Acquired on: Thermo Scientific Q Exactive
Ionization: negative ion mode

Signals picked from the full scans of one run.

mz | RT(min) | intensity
185.154 | 12.36 | 9.5e5
371.159 | 12.38 | 3.5e7
184.073 | 12.38 | 2.5e7
90.019 | 12.38 | 6.1e6
370.156 | 12.38 | 5.4e6
89.043 | 12.38 | 4.5e6
100.030 | 12.38 | 2.6e6
122.045 | 12.38 | 2.0e6
565.228 | 12.38 | 1.0e6
431.180 | 12.38 | 8.7e5
76.039 | 12.38 | 8.3e5
186.080 | 12.38 | 6.7e5
120.057 | 12.38 | 5.1e5
102.046 | 12.38 | 5.0e5
185.076 | 12.41 | 3.0e8
245.097 | 12.41 | 1.1e8
92.034 | 12.41 | 8.0e7
74.023 | 12.41 | 4.0e7
118.041 | 12.41 | 3.9e7
123.048 | 12.41 | 3.5e7
167.065 | 12.41 | 3.5e7
105.038 | 12.41 | 2.5e7
149.055 | 12.41 | 2.2e7
136.051 | 12.41 | 9.6e6
244.094 | 12.41 | 9.2e6
154.062 | 12.41 | 6.8e6
117.038 | 12.41 | 2.7e6
246.100 | 12.41 | 2.7e6
183.069 | 12.41 | 2.1e6
104.034 | 12.41 | 1.3e6
231.081 | 12.41 | 1.1e6
309.132 | 12.41 | 5.6e5
259.076 | 12.41 | 5.3e5
91.031 | 12.43 | 3.3e6
74.999 | 12.43 | 2.1e6
179.056 | 12.43 | 7.6e5
135.048 | 12.43 | 6.9e5
220.948 | 12.43 | 6.3e5
185.157 | 12.45 | 2.1e6
103.022 | 12.45 | 5.7e5
89.024 | 12.48 | 1.1e6
379.145 | 12.50 | 1.3e7
378.149 | 12.50 | 3.1e6
377.145 | 12.50 | 5.3e5
378.142 | 12.52 | 2.0e6
227.087 | 12.57 | 7.5e5
222.134 | 12.64 | 6.1e5
265.083 | 12.71 | 1.0e6
379.145 | 12.88 | 9.0e5
105.989 | 13.03 | 4.7e5
265.083 | 13.08 | 1.3e6
115.051 | 13.08 | 9.3e5
174.992 | 13.25 | 7.7e5
172.958 | 13.25 | 5.9e5
118.010 | 13.37 | 5.0e5
217.003 | 13.40 | 3.3e6
83.025 | 13.40 | 7.7e5
359.125 | 13.40 | 6.4e5
259.091 | 13.42 | 1.8e6
200.054 | 13.42 | 8.7e5
304.134 | 13.44 | 2.5e6
146.966 | 13.44 | 2.2e6
201.025 | 13.44 | 1.5e6
203.028 | 13.44 | 1.4e6
118.051 | 13.47 | 4.2e7
72.009 | 13.47 | 9.4e5
125.900 | 13.47 | 8.1e5
131.035 | 13.47 | 6.3e5
164.038 | 13.51 | 3.2e6
123.902 | 13.51 | 2.5e6
286.124 | 13.51 | 2.1e6
117.019 | 13.51 | 9.6e5
118.010 | 13.51 | 6.3e5
73.029 | 13.51 | 5.2e5
292.016 | 13.54 | 1.4e6
334.063 | 13.54 | 6.1e5
103.004 | 13.63 | 2.1e6
74.024 | 13.66 | 7.3e6
235.953 | 13.68 | 6.6e5
145.062 | 13.71 | 1.2e6
114.936 | 13.73 | 1.4e6
146.046 | 13.75 | 1.3e6
219.562 | 13.80 | 1.5e6
440.132 | 13.80 | 1.4e6
245.075 | 13.82 | 4.9e5
104.035 | 13.85 | 1.4e7
115.921 | 13.85 | 1.4e6
278.000 | 13.85 | 9.0e5
416.145 | 13.85 | 6.0e5
236.953 | 13.87 | 2.8e6
300.193 | 13.87 | 6.7e5
231.060 | 13.87 | 4.8e5
194.906 | 13.94 | 1.6e7
195.905 | 13.94 | 2.5e6
192.911 | 13.94 | 8.6e5
272.883 | 13.97 | 2.2e6
115.040 | 13.99 | 5.6e5
96.960 | 14.01 | 1.3e8
194.927 | 14.01 | 4.0e7
174.937 | 14.01 | 3.0e6
75.008 | 14.01 | 2.5e6
121.029 | 14.01 | 2.1e6
216.909 | 14.01 | 1.8e6
97.959 | 14.01 | 1.0e6
261.835 | 14.01 | 8.3e5
195.926 | 14.01 | 5.9e5
257.845 | 14.01 | 4.9e5
259.839 | 14.04 | 1.0e7
179.882 | 14.04 | 1.6e6
260.839 | 14.04 | 1.2e6
196.885 | 14.06 | 5.0e6
197.885 | 14.06 | 6.1e5
226.830 | 14.08 | 7.6e5
134.894 | 14.11 | 9.1e6
136.891 | 14.11 | 2.9e6
294.831 | 14.11 | 2.1e6
216.853 | 14.11 | 1.4e6
132.900 | 14.11 | 4.7e5
194.906 | 14.13 | 1.9e7
116.928 | 14.13 | 1.3e7
236.953 | 14.13 | 3.2e6
195.905 | 14.13 | 3.2e6
272.883 | 14.13 | 2.5e6
117.928 | 14.13 | 1.5e6
115.921 | 14.13 | 1.2e6
99.926 | 14.13 | 1.1e6
135.894 | 14.13 | 1.1e6
192.911 | 14.13 | 9.9e5
196.902 | 14.13 | 7.1e5
114.934 | 14.13 | 6.8e5
237.953 | 14.13 | 5.1e5
284.098 | 14.20 | 9.2e5
98.972 | 14.20 | 6.8e5
298.114 | 14.20 | 5.7e5
179.056 | 14.23 | 4.8e6
239.077 | 14.23 | 3.7e6
158.970 | 14.25 | 6.2e5
413.170 | 14.32 | 1.0e6
202.012 | 14.32 | 6.0e5
156.991 | 14.34 | 1.3e8
254.968 | 14.34 | 4.4e6
294.903 | 14.34 | 2.2e6
158.939 | 14.34 | 1.5e6
353.149 | 14.34 | 1.2e6
142.975 | 14.34 | 6.6e5
137.996 | 14.34 | 5.8e5
252.892 | 14.34 | 5.7e5
352.945 | 14.37 | 2.4e6
310.934 | 14.37 | 1.5e6
158.970 | 14.37 | 1.4e6
114.980 | 14.37 | 9.3e5
392.880 | 14.37 | 8.4e5
408.911 | 14.37 | 6.3e5
212.957 | 14.37 | 4.8e5
156.928 | 14.39 | 1.7e6
276.972 | 14.42 | 1.1e6
116.934 | 14.44 | 6.8e5
239.016 | 14.53 | 2.3e6
154.062 | 14.68 | 2.7e6
94.980 | 14.70 | 2.3e6
134.894 | 14.75 | 6.9e5
262.955 | 14.80 | 4.8e5
126.905 | 14.82 | 4.6e6
194.906 | 14.82 | 1.2e6
146.965 | 14.82 | 1.1e6
238.994 | 14.82 | 9.2e5
236.953 | 14.82 | 7.2e5
158.939 | 14.82 | 6.3e5
176.983 | 14.82 | 4.9e5
155.002 | 14.84 | 3.0e6
172.957 | 14.84 | 1.1e6
196.994 | 14.84 | 8.5e5
204.970 | 14.84 | 8.1e5
260.998 | 14.84 | 6.0e5
224.165 | 14.84 | 4.8e5
154.947 | 14.84 | 4.7e5
278.986 | 14.84 | 4.7e5
286.974 | 14.87 | 6.9e5
119.017 | 14.89 | 1.1e7
179.038 | 14.89 | 8.8e6
246.981 | 14.89 | 4.4e6
328.984 | 14.89 | 3.9e6
221.030 | 14.89 | 8.5e5
120.016 | 14.89 | 6.6e5
360.989 | 14.89 | 6.5e5
368.976 | 14.91 | 9.3e5
450.979 | 14.91 | 9.2e5
200.054 | 14.91 | 4.9e5
181.009 | 14.94 | 1.2e7
99.006 | 14.94 | 7.5e6
320.997 | 14.94 | 1.5e6
403.000 | 14.94 | 1.4e6
532.982 | 14.94 | 1.0e6
567.006 | 14.94 | 9.1e5
140.998 | 14.94 | 6.7e5
410.987 | 14.96 | 7.0e6
485.002 | 14.96 | 1.3e6
116.972 | 14.96 | 1.0e6
142.996 | 14.96 | 7.6e5
658.975 | 14.96 | 4.9e5
627.975 | 14.98 | 7.5e5
649.009 | 14.98 | 5.5e5
586.974 | 14.98 | 5.4e5
345.015 | 15.00 | 2.0e7
263.012 | 15.00 | 1.5e7
427.018 | 15.00 | 1.1e7
127.001 | 15.00 | 2.6e6
696.989 | 15.00 | 1.1e6
614.986 | 15.00 | 1.0e6
127.996 | 15.00 | 8.8e5
122.022 | 15.00 | 8.3e5
926.965 | 15.00 | 8.1e5
141.070 | 15.03 | 1.1e7
574.993 | 15.03 | 9.0e6
492.990 | 15.03 | 6.2e6
223.125 | 15.03 | 1.8e6
709.978 | 15.03 | 8.1e5
680.957 | 15.03 | 8.0e5
778.992 | 15.03 | 7.7e5
762.961 | 15.03 | 6.1e5
509.021 | 15.04 | 5.8e6
844.963 | 15.04 | 7.4e5
553.988 | 15.05 | 5.4e5
140.964 | 15.06 | 1.0e7
873.983 | 15.07 | 5.4e5
594.989 | 15.07 | 6.0e5
591.024 | 15.08 | 1.7e6
575.996 | 15.08 | 1.3e6
533.991 | 15.08 | 1.1e6
668.977 | 15.08 | 8.9e5
616.496 | 15.08 | 7.4e5
493.993 | 15.08 | 7.2e5
791.981 | 15.09 | 7.5e5
657.498 | 15.10 | 7.2e5
832.982 | 15.10 | 5.8e5
553.011 | 15.12 | 1.2e6
222.913 | 15.14 | 2.0e6
780.502 | 15.14 | 6.5e5
209.004 | 15.14 | 5.5e5
140.963 | 15.15 | 1.2e7
121.029 | 15.16 | 9.0e5
750.980 | 15.16 | 7.2e5
304.852 | 15.17 | 1.8e6
141.070 | 15.20 | 1.1e7
140.997 | 15.24 | 5.9e5
127.001 | 15.26 | 2.3e6
305.192 | 15.26 | 2.1e6
657.999 | 15.26 | 1.5e6
986.010 | 15.26 | 7.2e5
973.527 | 15.26 | 5.9e5
903.506 | 15.26 | 5.5e5
933.028 | 15.26 | 4.7e5
304.852 | 15.28 | 2.1e6
635.015 | 15.28 | 6.5e5
127.001 | 15.29 | 2.4e6
127.996 | 15.29 | 1.0e6
141.017 | 15.30 | 9.2e8
780.000 | 15.31 | 1.3e6
769.023 | 15.31 | 6.5e5
821.503 | 15.31 | 6.3e5
386.782 | 15.32 | 1.6e6
141.965 | 15.32 | 5.6e5
698.499 | 15.33 | 8.1e5
143.021 | 15.34 | 7.9e6
387.271 | 15.34 | 1.4e6
551.448 | 15.34 | 4.7e5
141.070 | 15.35 | 1.1e7
305.194 | 15.35 | 2.4e6
223.127 | 15.35 | 1.8e6
739.500 | 15.35 | 7.6e5
851.025 | 15.35 | 4.6e5
715.539 | 15.35 | 6.6e5
387.267 | 15.36 | 1.6e6
469.350 | 15.36 | 8.1e5
551.442 | 15.36 | 6.0e5
645.015 | 15.37 | 1.9e6
809.522 | 15.37 | 1.1e6
140.998 | 15.38 | 7.7e5
455.013 | 15.38 | 5.5e5
127.001 | 15.39 | 2.4e6
468.708 | 15.39 | 8.4e5
140.999 | 15.39 | 7.0e5
223.020 | 15.40 | 1.8e8
656.996 | 15.40 | 8.5e6
738.999 | 15.40 | 7.9e6
389.030 | 15.40 | 4.1e6
686.017 | 15.40 | 2.6e6
822.005 | 15.40 | 1.2e6
727.520 | 15.40 | 1.1e6
604.014 | 15.40 | 1.0e6
141.036 | 15.40 | 9.8e5
797.542 | 15.40 | 9.6e5
944.005 | 15.40 | 9.0e5
756.541 | 15.40 | 7.8e5
308.031 | 15.40 | 4.7e5
305.023 | 15.41 | 2.6e8
470.032 | 15.41 | 1.7e7
386.785 | 15.41 | 1.6e6
932.025 | 15.41 | 1.6e6
373.010 | 15.41 | 8.8e5
961.547 | 15.41 | 6.9e5
862.504 | 15.41 | 5.7e5
550.623 | 15.41 | 5.2e5
386.782 | 15.42 | 1.7e6
973.026 | 15.42 | 1.1e6
140.964 | 15.43 | 1.1e7
387.026 | 15.44 | 2.2e8
469.028 | 15.44 | 1.3e8
551.031 | 15.44 | 8.6e7
903.004 | 15.44 | 4.7e6
307.027 | 15.44 | 3.8e6
697.998 | 15.44 | 2.1e6
756.040 | 15.44 | 2.0e6
387.270 | 15.44 | 1.8e6
920.044 | 15.44 | 1.5e6
469.355 | 15.44 | 9.8e5
891.525 | 15.44 | 9.7e5
468.703 | 15.44 | 9.2e5
932.526 | 15.44 | 8.5e5
550.617 | 15.44 | 5.4e5
633.035 | 15.45 | 5.5e7
715.038 | 15.45 | 3.8e7
797.041 | 15.45 | 1.7e7
879.043 | 15.45 | 9.1e6
821.002 | 15.45 | 6.1e6
961.046 | 15.45 | 4.9e6
985.006 | 15.45 | 2.9e6
850.023 | 15.45 | 2.1e6
838.042 | 15.45 | 2.1e6
891.024 | 15.45 | 2.0e6
879.544 | 15.45 | 1.1e6
850.524 | 15.45 | 9.3e5
674.037 | 15.45 | 7.5e5
645.517 | 15.45 | 7.4e5
727.018 | 15.46 | 2.7e6
768.020 | 15.46 | 2.4e6
809.021 | 15.46 | 2.3e6
140.963 | 15.47 | 1.2e7
471.033 | 15.47 | 3.1e6
304.854 | 15.47 | 2.3e6
225.024 | 15.47 | 2.3e6
862.003 | 15.47 | 1.4e6
740.002 | 15.47 | 1.4e6
116.972 | 15.47 | 9.5e5
615.995 | 15.48 | 1.9e6
222.915 | 15.48 | 1.8e6
291.007 | 15.48 | 8.9e5
575.494 | 15.48 | 5.5e5
649.009 | 15.48 | 4.9e5
403.000 | 15.50 | 1.0e6
141.070 | 15.50 | 1.1e7
844.963 | 15.51 | 6.4e5
750.980 | 15.51 | 6.2e5
627.975 | 15.52 | 6.5e5
762.960 | 15.52 | 5.7e5
320.997 | 15.53 | 8.4e5
130.087 | 15.53 | 7.3e5
668.976 | 15.53 | 5.6e5
532.982 | 15.54 | 7.6e5
390.000 | 15.54 | 5.4e5
182.012 | 15.54 | 4.6e5
680.957 | 15.55 | 6.3e5
94.980 | 15.55 | 6.0e5
450.979 | 15.56 | 6.8e5
120.016 | 15.56 | 4.6e5
179.038 | 15.57 | 7.2e6
119.017 | 15.58 | 9.2e6
143.991 | 15.58 | 4.6e6
328.984 | 15.58 | 3.0e6
221.030 | 15.58 | 5.2e5
225.994 | 15.58 | 5.0e5
99.006 | 15.59 | 7.7e6
140.964 | 15.60 | 4.2e6
154.062 | 15.60 | 2.0e6
223.127 | 15.60 | 5.0e5
246.981 | 15.61 | 3.7e6
368.976 | 15.61 | 7.8e5
141.070 | 15.62 | 5.0e6
114.936 | 15.62 | 6.1e5
156.990 | 15.65 | 1.2e6
204.970 | 15.65 | 7.6e5
286.973 | 15.65 | 6.2e5
146.965 | 15.66 | 1.1e7
176.983 | 15.67 | 4.6e5
126.905 | 15.71 | 4.2e6
116.928 | 15.72 | 2.0e6
158.939 | 15.72 | 7.0e5
114.936 | 15.82 | 1.1e6
141.070 | 15.86 | 1.5e6
105.989 | 15.86 | 1.3e6
116.934 | 15.87 | 4.9e5
123.902 | 15.90 | 8.2e5
141.070 | 15.95 | 1.3e6
140.964 | 16.03 | 8.3e5
140.963 | 16.07 | 7.9e5
141.070 | 16.09 | 7.9e5
140.963 | 16.26 | 4.9e5
239.016 | 16.39 | 5.9e5
173.104 | 17.55 | 1.0e7
131.082 | 17.55 | 2.6e6
186.124 | 17.55 | 1.2e6
145.098 | 17.63 | 1.8e7
